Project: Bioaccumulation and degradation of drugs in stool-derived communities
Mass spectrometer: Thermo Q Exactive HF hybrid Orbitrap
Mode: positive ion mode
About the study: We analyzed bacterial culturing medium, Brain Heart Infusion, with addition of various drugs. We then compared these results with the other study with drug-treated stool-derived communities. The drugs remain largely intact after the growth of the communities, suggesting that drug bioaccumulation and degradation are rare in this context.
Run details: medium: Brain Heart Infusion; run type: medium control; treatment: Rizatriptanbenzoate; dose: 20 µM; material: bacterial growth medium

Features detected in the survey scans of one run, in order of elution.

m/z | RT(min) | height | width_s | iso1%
172.1334 | 0.43 | 5.1e5 | 3 | -
179.0816 | 0.43 | 4.7e5 | 3 | -
398.2651 | 0.43 | 4.5e5 | 2 | -
181.9932 | 0.43 | 4.5e5 | 6 | -
246.1128 | 0.43 | 4.5e5 | 1 | -
233.1285 | 0.43 | 4.4e5 | 3 | -
235.1079 | 0.43 | 4.4e5 | 3 | -
127.0392 | 0.43 | 4.2e5 | 2 | -
206.1177 | 0.43 | 4.1e5 | 5 | -
223.1078 | 0.43 | 3.8e5 | 2 | -
225.1599 | 0.43 | 3.7e5 | 4 | -
218.1026 | 0.43 | 3.6e5 | 2 | -
128.1072 | 0.43 | 3.4e5 | 11 | -
305.8996 | 0.43 | 4.2e6 | 2 | -
231.1126 | 0.43 | 3.9e6 | 2 | 18
200.9959 | 0.43 | 3.6e6 | 12 | -
88.1125 | 0.43 | 3.5e6 | 6 | -
213.1599 | 0.43 | 3.4e6 | 2 | -
210.1126 | 0.43 | 2.7e6 | 5 | -
326.9204 | 0.43 | 2.5e6 | 2 | -
261.1601 | 0.43 | 2.0e6 | 2 | 19
193.1337 | 0.43 | 1.9e6 | 2 | -
356.2546 | 0.43 | 1.9e6 | 2 | -
158.0813 | 0.43 | 1.9e6 | 9 | -
393.1223 | 0.43 | 1.8e6 | 2 | -
179.1181 | 0.43 | 1.7e6 | 3 | -
178.0864 | 0.43 | 1.7e6 | 2 | -
453.3076 | 0.43 | 1.6e6 | 2 | -
166.0976 | 0.43 | 1.5e6 | 3 | -
196.1334 | 0.43 | 1.5e6 | 3 | -
342.1816 | 0.43 | 1.4e6 | 2 | -
354.1115 | 0.43 | 1.4e6 | 2 | -
168.1020 | 0.43 | 1.3e6 | 6 | -
196.0970 | 0.43 | 1.2e6 | 9 | -
285.8938 | 0.43 | 1.2e6 | 2 | -
65.0061 | 0.43 | 1.2e6 | 2 | -
433.8194 | 0.43 | 1.1e6 | 1 | -
418.2340 | 0.43 | 1.0e6 | 2 | -
183.1493 | 0.43 | 1.0e6 | 2 | -
190.0864 | 0.43 | 1.0e6 | 2 | -
130.0864 | 0.43 | 9.9e5 | 11 | -
61.2815 | 0.43 | 9.7e5 | 2 | -
247.1442 | 0.43 | 9.7e5 | 2 | -
212.1415 | 0.43 | 9.3e5 | 1 | -
122.0603 | 0.43 | 8.6e5 | 2 | -
219.1745 | 0.43 | 8.3e5 | 2 | -
332.9113 | 0.43 | 8.1e5 | 1 | -
202.1439 | 0.43 | 7.7e5 | 2 | -
208.0969 | 0.43 | 7.4e5 | 2 | -
160.0970 | 0.43 | 7.2e5 | 2 | -
148.0605 | 0.43 | 7.1e5 | 8 | -
252.1710 | 0.43 | 7.1e5 | 2 | -
83.0609 | 0.43 | 6.7e5 | 3 | -
61.2825 | 0.43 | 6.7e5 | 2 | -
407.8247 | 0.43 | 6.0e5 | 1 | -
303.9042 | 0.43 | 5.8e5 | 1 | -
200.1072 | 0.43 | 5.6e5 | 2 | -
154.1228 | 0.43 | 5.1e5 | 2 | -
361.0849 | 0.43 | 5.0e5 | 2 | -
246.1258 | 0.43 | 4.8e5 | 1 | -
257.1287 | 0.43 | 4.7e5 | 2 | -
124.0395 | 0.43 | 4.6e5 | 4 | -
141.0660 | 0.43 | 4.5e5 | 2 | -
94.0655 | 0.43 | 4.2e5 | 6 | -
269.1498 | 0.43 | 3.8e5 | 3 | -
209.0923 | 0.43 | 3.6e5 | 3 | -
263.1392 | 0.43 | 3.6e5 | 2 | -
386.0802 | 0.44 | 3.6e6 | 2 | 14
183.1129 | 0.44 | 3.3e6 | 6 | -
164.0707 | 0.44 | 2.7e6 | 7 | -
287.1967 | 0.44 | 1.7e6 | 2 | -
120.0810 | 0.44 | 1.4e6 | 10 | -
182.1177 | 0.44 | 1.4e6 | 3 | -
354.2389 | 0.44 | 1.2e6 | 2 | -
146.0813 | 0.44 | 9.2e5 | 2 | -
340.2234 | 0.44 | 8.6e5 | 1 | -
186.1126 | 0.44 | 8.4e5 | 3 | -
88.0761 | 0.44 | 8.0e5 | 5 | -
532.0108 | 0.44 | 7.4e5 | 1 | -
427.1068 | 0.44 | 6.8e5 | 2 | -
343.0583 | 0.44 | 6.4e5 | 2 | -
175.0867 | 0.44 | 6.1e5 | 3 | -
170.0813 | 0.44 | 5.8e5 | 8 | -
336.0846 | 0.44 | 5.7e5 | 2 | -
169.0609 | 0.44 | 5.6e5 | 2 | -
189.1023 | 0.44 | 5.3e5 | 3 | -
176.0820 | 0.44 | 4.8e5 | 2 | -
354.9322 | 0.44 | 4.7e5 | 9 | -
161.0711 | 0.44 | 4.7e5 | 3 | -
307.9001 | 0.44 | 4.7e5 | 2 | -
249.1235 | 0.44 | 3.3e5 | 5 | -
284.1396 | 0.45 | 4.4e6 | 3 | -
90.0554 | 0.45 | 3.1e6 | 16 | -
370.0522 | 0.45 | 2.0e6 | 3 | 20
199.1886 | 0.45 | 1.1e6 | 15 | -
311.1966 | 0.45 | 1.0e6 | 2 | -
160.0758 | 0.45 | 9.5e5 | 2 | -
120.0658 | 0.45 | 9.1e5 | 14 | -
258.1457 | 0.45 | 8.3e5 | 5 | -
91.0216 | 0.45 | 7.3e5 | 2 | -
358.1762 | 0.45 | 6.5e5 | 2 | -
126.0551 | 0.45 | 6.5e5 | 6 | -
326.0468 | 0.45 | 5.3e5 | 2 | -
384.0644 | 0.45 | 5.3e5 | 2 | -
106.0502 | 0.45 | 4.9e5 | 13 | -
327.0302 | 0.45 | 3.8e5 | 3 | -
126.0745 | 0.45 | 3.6e5 | 7 | -
108.0811 | 0.45 | 2.0e6 | 2 | -
124.0759 | 0.45 | 1.9e6 | 3 | -
151.0867 | 0.45 | 1.7e6 | 7 | -
133.0762 | 0.45 | 1.6e6 | 2 | -
300.1709 | 0.45 | 1.1e6 | 2 | -
379.1065 | 0.45 | 9.2e5 | 4 | -
192.1132 | 0.45 | 8.0e5 | 3 | -
127.0868 | 0.45 | 6.9e5 | 2 | -
268.0507 | 0.45 | 5.8e5 | 2 | -
215.1391 | 0.45 | 5.4e5 | 7 | -
410.1712 | 0.45 | 4.8e5 | 4 | -
163.0867 | 0.45 | 4.6e5 | 9 | -
113.1076 | 0.45 | 4.4e5 | 5 | -
119.0606 | 0.45 | 3.3e5 | 2 | -
220.1445 | 0.46 | 2.6e6 | 3 | 14
188.0931 | 0.46 | 1.6e6 | 3 | -
385.9257 | 0.46 | 9.8e5 | 5 | -
107.0528 | 0.46 | 5.0e5 | 6 | -
155.1180 | 0.46 | 3.8e5 | 3 | -
105.9543 | 0.46 | 3.4e5 | 6 | -
122.0966 | 0.47 | 4.5e6 | 3 | 9
128.0708 | 0.47 | 2.3e6 | 9 | -
404.9469 | 0.47 | 1.6e6 | 2 | 15
61.0402 | 0.47 | 1.3e6 | 7 | -
140.1071 | 0.47 | 8.4e5 | 3 | -
363.9203 | 0.47 | 8.3e5 | 3 | -
198.1240 | 0.47 | 6.4e5 | 6 | -
240.1232 | 0.47 | 4.9e5 | 4 | -
360.0232 | 0.47 | 4.4e5 | 3 | -
162.0663 | 0.47 | 4.6e6 | 6 | 8
259.0166 | 0.47 | 3.8e6 | 2 | 9
233.1034 | 0.47 | 1.7e6 | 2 | 13
414.1113 | 0.47 | 1.5e6 | 2 | -
120.0446 | 0.47 | 1.5e6 | 2 | -
428.1269 | 0.47 | 1.0e6 | 2 | -
405.0566 | 0.47 | 9.6e5 | 2 | -
421.0850 | 0.47 | 7.7e5 | 2 | -
217.9901 | 0.47 | 6.4e5 | 2 | -
201.9911 | 0.47 | 6.4e5 | 5 | -
402.1110 | 0.47 | 5.5e5 | 2 | -
147.0917 | 0.47 | 5.4e5 | 2 | -
462.1112 | 0.47 | 4.9e5 | 2 | -
182.1290 | 0.47 | 3.3e5 | 4 | -
257.1431 | 0.48 | 3.5e6 | 4 | -
255.0765 | 0.48 | 3.0e6 | 2 | -
239.9954 | 0.48 | 2.1e6 | 5 | 8
326.0799 | 0.48 | 1.8e6 | 6 | -
201.1234 | 0.48 | 1.1e6 | 2 | -
367.1065 | 0.48 | 4.6e5 | 5 | -
680.4803 | 0.48 | 4.4e5 | 7 | -
283.0225 | 0.48 | 3.7e5 | 5 | -
276.1233 | 0.48 | 3.4e5 | 3 | -
317.2072 | 0.49 | 8.8e5 | 2 | -
228.1231 | 0.49 | 8.3e5 | 4 | -
384.3474 | 0.49 | 5.1e5 | 7 | -
158.1541 | 0.49 | 4.6e5 | 6 | -
315.1915 | 0.49 | 1.2e6 | 2 | -
354.2388 | 0.49 | 1.1e6 | 2 | -
327.1914 | 0.49 | 8.8e5 | 2 | -
230.1752 | 0.49 | 6.9e5 | 2 | -
104.0709 | 0.49 | 6.6e5 | 13 | -
239.0115 | 0.49 | 4.0e5 | 5 | -
301.1759 | 0.50 | 1.5e6 | 2 | -
216.1594 | 0.50 | 8.8e5 | 2 | -
297.0535 | 0.50 | 6.4e5 | 7 | -
214.1072 | 0.50 | 5.7e5 | 5 | -
246.1127 | 0.50 | 3.7e5 | 5 | -
442.9837 | 0.50 | 3.7e5 | 3 | -
114.0552 | 0.51 | 4.2e6 | 2 | -
197.0009 | 0.51 | 3.7e6 | 3 | -
281.0220 | 0.51 | 2.3e6 | 5 | 12
155.9743 | 0.51 | 1.4e6 | 3 | -
303.0428 | 0.51 | 1.1e6 | 2 | -
340.2232 | 0.51 | 1.0e6 | 3 | -
199.0011 | 0.51 | 8.6e5 | 2 | -
407.9464 | 0.51 | 5.0e5 | 2 | -
173.9849 | 0.51 | 4.1e5 | 2 | -
262.1076 | 0.51 | 3.4e5 | 3 | -
537.5354 | 0.51 | 3.3e5 | 6 | -
111.0205 | 0.51 | 1.3e6 | 5 | -
215.0850 | 0.51 | 1.1e6 | 7 | -
264.1595 | 0.51 | 8.8e5 | 2 | -
287.1601 | 0.51 | 7.9e5 | 4 | -
156.0656 | 0.51 | 5.4e5 | 4 | -
109.0226 | 0.52 | 6.9e5 | 4 | -
142.1228 | 0.52 | 4.6e5 | 11 | -
99.0141 | 0.52 | 4.0e5 | 2 | -
121.0762 | 0.53 | 1.8e6 | 5 | -
166.0975 | 0.53 | 1.2e6 | 3 | -
326.2075 | 0.53 | 7.8e5 | 3 | -
82.0656 | 0.53 | 3.5e5 | 6 | -
257.1860 | 0.53 | 4.2e6 | 3 | 17
356.2545 | 0.53 | 3.6e6 | 3 | 23
